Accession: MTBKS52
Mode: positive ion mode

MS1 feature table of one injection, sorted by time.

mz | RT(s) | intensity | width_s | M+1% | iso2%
609.453 | 1066 | 4.5e1 | 3 | - | -
692.698 | 1067 | 1.1e2 | 3 | - | -
524.518 | 1067 | 9.3e1 | 8 | - | -
587.535 | 1067 | 8.1e1 | 3 | - | -
573.499 | 1067 | 6.6e1 | 5 | - | -
574.529 | 1068 | 1.1e2 | 14 | - | -
101.071 | 1068 | 9.0e1 | 7 | - | -
656.611 | 1068 | 8.7e1 | 13 | - | -
584.511 | 1068 | 3.6e1 | 5 | - | -
488.824 | 1069 | 8.0e1 | 2 | - | -
121.962 | 1069 | 1.1e2 | 2 | - | -
107.964 | 1069 | 5.3e1 | 3 | - | -
169.981 | 1071 | 9.9e1 | 3 | - | -
263.875 | 1071 | 5.3e1 | 4 | - | -
246.864 | 1072 | 1.0e2 | 5 | - | -
148.474 | 1072 | 1.7e1 | 6 | - | -
164.002 | 1073 | 3.4e1 | 6 | - | -
239.897 | 1073 | 2.3e1 | 4 | - | -
304.891 | 1074 | 5.8e1 | 9 | - | -
148.972 | 1074 | 1.7e1 | 5 | - | -
102.031 | 1074 | 1.1e1 | 3 | - | -
133.932 | 1074 | 1.1e2 | 3 | - | -
353.764 | 1074 | 2.3e1 | 4 | - | -
144.989 | 1075 | 6.0e1 | 7 | - | -
112.963 | 1075 | 5.5e1 | 5 | - | -
176.971 | 1075 | 3.0e1 | 5 | - | -
144.985 | 1076 | 4.4e1 | 10 | - | -
411.791 | 1076 | 1.1e1 | 2 | - | -
363.792 | 1076 | 9.9e1 | 4 | - | -
299.909 | 1076 | 6.8e1 | 4 | - | -
110.520 | 1076 | 4.6e1 | 8 | - | -
406.781 | 1076 | 2.2e1 | 5 | - | -
127.972 | 1077 | 2.6e1 | 3 | - | -
159.971 | 1077 | 1.1e2 | 8 | - | -
171.997 | 1077 | 6.4e1 | 9 | - | -
109.022 | 1077 | 3.0e1 | 9 | - | -
230.889 | 1077 | 2.4e1 | 5 | - | -
125.964 | 1077 | 2.2e1 | 6 | - | -
147.973 | 1078 | 9.5e1 | 15 | - | -
143.964 | 1078 | 4.5e1 | 6 | - | -
146.977 | 1078 | 3.5e1 | 4 | - | -
140.960 | 1078 | 2.5e1 | 5 | - | -
142.967 | 1079 | 8.7e1 | 17 | - | -
603.702 | 1079 | 3.0e1 | 4 | - | -
134.475 | 1079 | 2.7e1 | 5 | - | -
156.979 | 1079 | 3.6e1 | 4 | - | -
305.876 | 1080 | 6.2e1 | 5 | - | -
125.471 | 1080 | 3.5e1 | 5 | - | -
136.465 | 1080 | 2.8e1 | 3 | - | -
100.512 | 1080 | 2.7e1 | 5 | - | -
529.711 | 1080 | 2.6e1 | 5 | - | -
145.986 | 1080 | 2.1e1 | 3 | - | -
153.953 | 1080 | 2.0e1 | 3 | - | -
103.956 | 1080 | 1.9e1 | 5 | - | -
506.718 | 1080 | 1.7e1 | 5 | - | -
203.404 | 1080 | 1.0e1 | 5 | - | -
451.791 | 1081 | 3.2e1 | 6 | - | -
149.957 | 1081 | 4.6e1 | 4 | - | -
125.970 | 1082 | 2.3e1 | 5 | - | -
127.971 | 1082 | 1.3e1 | 4 | - | -
191.922 | 1082 | 1.2e1 | 5 | - | -
111.974 | 1082 | 1.1e2 | 4 | - | -
310.853 | 1082 | 6.9e1 | 9 | - | -
115.965 | 1082 | 4.4e1 | 4 | - | -
112.017 | 1082 | 4.1e1 | 8 | - | -
131.971 | 1082 | 2.4e1 | 5 | - | -
508.720 | 1082 | 1.5e1 | 6 | - | -
171.996 | 1083 | 5.4e1 | 3 | - | -
134.481 | 1083 | 2.6e1 | 6 | - | -
607.671 | 1083 | 2.6e1 | 4 | - | -
288.909 | 1083 | 2.2e1 | 3 | - | -
355.303 | 1083 | 1.0e1 | 4 | - | -
468.757 | 1083 | 9.8e0 | 3 | - | -
293.852 | 1083 | 7.7e1 | 9 | - | -
414.752 | 1083 | 7.4e1 | 6 | - | -
607.650 | 1083 | 2.2e1 | 6 | - | -
445.750 | 1083 | 1.2e1 | 7 | - | -
112.960 | 1084 | 4.0e1 | 6 | - | -
115.969 | 1084 | 5.5e1 | 5 | - | -
165.450 | 1084 | 5.1e1 | 4 | - | -
122.970 | 1084 | 2.0e1 | 7 | - | -
176.982 | 1084 | 1.4e1 | 4 | - | -
151.950 | 1084 | 1.2e1 | 8 | - | -
530.667 | 1084 | 1.0e1 | 3 | - | -
128.952 | 1085 | 9.8e1 | 3 | - | -
156.971 | 1086 | 3.4e1 | 5 | - | -
488.740 | 1086 | 1.4e1 | 3 | - | -
136.466 | 1086 | 1.2e1 | 5 | - | -
131.928 | 1087 | 1.4e1 | 7 | - | -
191.941 | 1087 | 1.2e1 | 6 | - | -
303.881 | 1088 | 3.2e1 | 5 | - | -
236.945 | 1088 | 1.8e1 | 7 | - | -
155.987 | 1088 | 1.5e1 | 4 | - | -
453.805 | 1088 | 1.1e1 | 3 | - | -
133.934 | 1088 | 1.1e1 | 3 | - | -
172.959 | 1088 | 9.1e0 | 5 | - | -
139.967 | 1089 | 7.0e1 | 9 | - | -
223.915 | 1089 | 1.3e1 | 5 | - | -
125.968 | 1089 | 1.0e1 | 5 | - | -
171.997 | 1090 | 3.3e1 | 7 | - | -
112.020 | 1090 | 2.1e1 | 3 | - | -
238.943 | 1091 | 9.1e0 | 6 | - | -
110.979 | 1091 | 6.3e0 | 3 | - | -
145.935 | 1092 | 2.6e1 | 3 | - | -
193.927 | 1093 | 8.2e1 | 14 | - | -
142.963 | 1093 | 4.1e1 | 8 | - | -
143.960 | 1093 | 3.8e1 | 5 | - | -
186.955 | 1094 | 5.0e1 | 3 | - | -
112.957 | 1094 | 2.4e1 | 4 | - | -
154.991 | 1095 | 5.8e1 | 8 | - | -
338.848 | 1095 | 3.4e1 | 3 | - | -
169.995 | 1096 | 7.1e0 | 6 | - | -
101.040 | 1096 | 4.1e0 | 6 | - | -
135.947 | 1097 | 1.5e1 | 3 | - | -
145.931 | 1097 | 3.0e1 | 4 | - | -
182.992 | 1098 | 4.3e1 | 5 | - | -
461.765 | 1098 | 4.1e0 | 4 | - | -
111.025 | 1099 | 1.9e1 | 3 | - | -
385.830 | 1099 | 1.4e1 | 4 | - | -
140.964 | 1099 | 1.4e1 | 9 | - | -
135.952 | 1100 | 1.2e1 | 3 | - | -
100.927 | 1100 | 5.1e0 | 2 | - | -
160.984 | 1101 | 4.1e0 | 4 | - | -
143.965 | 1102 | 3.1e1 | 3 | - | -
139.965 | 1103 | 3.3e1 | 5 | - | -
137.963 | 1103 | 1.1e1 | 4 | - | -
153.949 | 1104 | 1.0e1 | 4 | - | -
180.976 | 1104 | 3.0e0 | 3 | - | -
103.957 | 1105 | 7.1e0 | 4 | - | -
112.956 | 1105 | 1.6e1 | 4 | - | -
363.792 | 1106 | 1.5e1 | 5 | - | -
131.932 | 1106 | 1.2e1 | 2 | - | -
108.961 | 1106 | 5.1e0 | 6 | - | -
193.921 | 1107 | 3.9e1 | 7 | - | -
195.934 | 1107 | 8.1e0 | 5 | - | -
217.861 | 1107 | 6.1e0 | 6 | - | -
137.969 | 1107 | 5.1e0 | 4 | - | -
100.509 | 1108 | 6.1e0 | 3 | - | -
295.825 | 1108 | 4.1e0 | 5 | - | -
512.811 | 1108 | 5.1e0 | 5 | - | -
511.733 | 1108 | 3.0e0 | 5 | - | -
103.959 | 1109 | 7.7e0 | 4 | - | -
142.965 | 1109 | 2.8e1 | 4 | - | -
336.875 | 1109 | 6.1e0 | 4 | - | -
246.865 | 1110 | 2.3e1 | 3 | - | -
107.951 | 1110 | 1.3e1 | 5 | - | -
352.881 | 1110 | 6.1e0 | 5 | - | -
100.952 | 1110 | 4.1e0 | 4 | - | -
147.062 | 1110 | 2.0e0 | 4 | - | -
139.028 | 1110 | 1.0e1 | 5 | - | -
453.801 | 1110 | 1.0e1 | 4 | - | -
156.971 | 1110 | 1.0e1 | 7 | - | -
118.946 | 1111 | 3.4e1 | 5 | - | -
528.684 | 1111 | 5.1e0 | 3 | - | -
439.800 | 1111 | 5.1e0 | 3 | - | -
111.976 | 1112 | 1.7e1 | 3 | - | -
143.031 | 1112 | 3.0e0 | 5 | - | -
494.763 | 1112 | 2.0e0 | 5 | - | -
139.969 | 1112 | 2.9e1 | 5 | - | -
114.089 | 1112 | 7.1e0 | 3 | - | -
186.962 | 1113 | 3.2e1 | 5 | - | -
145.935 | 1113 | 3.5e1 | 2 | - | -
142.847 | 1113 | 2.0e0 | 4 | - | -
258.878 | 1114 | 4.1e1 | 4 | - | -
111.040 | 1114 | 9.1e0 | 5 | - | -
179.064 | 1114 | 3.0e0 | 3 | - | -
160.973 | 1114 | 4.1e0 | 7 | - | -
417.824 | 1115 | 3.0e0 | 4 | - | -
128.954 | 1115 | 6.6e1 | 14 | - | -
221.048 | 1116 | 5.1e0 | 3 | - | -
151.951 | 1116 | 8.1e0 | 4 | - | -
367.791 | 1116 | 2.0e0 | 5 | - | -
149.955 | 1117 | 1.5e1 | 3 | - | -
114.961 | 1117 | 1.4e1 | 5 | - | -
101.040 | 1117 | 4.1e0 | 5 | - | -
112.979 | 1117 | 4.3e0 | 3 | - | -
136.966 | 1117 | 4.1e0 | 4 | - | -
163.098 | 1118 | 1.3e1 | 3 | - | -
128.951 | 1119 | 4.1e1 | 4 | - | -
182.968 | 1119 | 1.6e1 | 6 | - | -
111.026 | 1119 | 1.2e1 | 5 | - | -
436.754 | 1119 | 2.0e0 | 3 | - | -
254.873 | 1119 | 2.0e0 | 4 | - | -
158.964 | 1119 | 8.4e1 | 9 | - | -
128.955 | 1119 | 5.4e1 | 11 | - | -
276.895 | 1119 | 8.1e0 | 5 | - | -
139.970 | 1121 | 3.0e1 | 8 | - | -
114.073 | 1122 | 1.0e1 | 4 | - | -
100.962 | 1122 | 5.1e0 | 4 | - | -
145.934 | 1123 | 3.5e1 | 11 | - | -
103.954 | 1123 | 5.1e0 | 4 | - | -
107.955 | 1123 | 1.9e1 | 7 | - | -
105.965 | 1123 | 5.1e0 | 5 | - | -
100.933 | 1124 | 1.2e1 | 6 | - | -
159.975 | 1124 | 2.6e1 | 13 | - | -
121.970 | 1124 | 3.0e0 | 5 | - | -
156.963 | 1125 | 5.6e0 | 5 | - | -
131.934 | 1125 | 5.1e0 | 6 | - | -
274.904 | 1125 | 3.0e0 | 3 | - | -
115.957 | 1126 | 7.1e0 | 5 | - | -
